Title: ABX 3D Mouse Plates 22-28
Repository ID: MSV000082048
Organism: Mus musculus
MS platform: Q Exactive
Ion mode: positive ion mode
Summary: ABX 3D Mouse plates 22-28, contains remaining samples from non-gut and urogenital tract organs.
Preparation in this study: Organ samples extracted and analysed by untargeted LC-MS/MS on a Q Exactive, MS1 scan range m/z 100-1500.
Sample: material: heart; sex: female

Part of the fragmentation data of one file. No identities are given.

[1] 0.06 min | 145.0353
mz=126.9555 rel=5
mz=122.0193 rel=100
mz=121.9661 rel=11
mz=104.0088 rel=4
mz=97.0077 rel=5
mz=84.9599 rel=14

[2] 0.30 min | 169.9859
mz=169.9860 rel=99
mz=165.0061 rel=4
mz=154.9418 rel=13
mz=146.9946 rel=5
mz=146.9614 rel=53
mz=136.9311 rel=6
mz=136.0619 rel=5
mz=128.9509 rel=100
mz=124.0871 rel=16
mz=109.0758 rel=5
mz=89.9400 rel=4
mz=88.9686 rel=12
mz=70.9582 rel=6
mz=56.9653 rel=11

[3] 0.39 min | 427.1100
mz=291.0699 rel=23
mz=177.0328 rel=4
mz=159.0278 rel=100
mz=136.0620 rel=51

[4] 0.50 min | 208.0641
mz=208.0641 rel=60
mz=203.9386 rel=29
mz=185.9272 rel=15
mz=184.9688 rel=16
mz=166.0535 rel=100
mz=152.0381 rel=4
mz=150.0232 rel=5
mz=149.0600 rel=21
mz=137.0461 rel=17
mz=108.0116 rel=8
mz=84.9597 rel=5
mz=71.0495 rel=4

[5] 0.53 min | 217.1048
mz=217.1050 rel=100
mz=194.9444 rel=14
mz=191.8082 rel=7
mz=137.8786 rel=6
mz=123.0640 rel=6
mz=116.1076 rel=12
mz=108.0807 rel=7
mz=85.0286 rel=9
mz=84.9599 rel=9
mz=76.0760 rel=6
mz=57.0470 rel=5

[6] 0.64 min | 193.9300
mz=193.9302 rel=22
mz=188.9249 rel=25
mz=170.9142 rel=15
mz=135.0441 rel=100
mz=58.0656 rel=31

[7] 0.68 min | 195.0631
mz=172.9529 rel=12
mz=154.9418 rel=8
mz=136.0478 rel=11
mz=135.0441 rel=100
mz=107.0494 rel=9
mz=58.0656 rel=28

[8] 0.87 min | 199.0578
mz=199.0577 rel=12
mz=182.0830 rel=5
mz=176.9811 rel=36
mz=100.0756 rel=23
mz=84.9601 rel=10
mz=74.0967 rel=100
mz=72.0451 rel=5

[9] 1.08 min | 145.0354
mz=122.0193 rel=100
mz=121.9662 rel=7
mz=97.0078 rel=5
mz=84.9598 rel=15
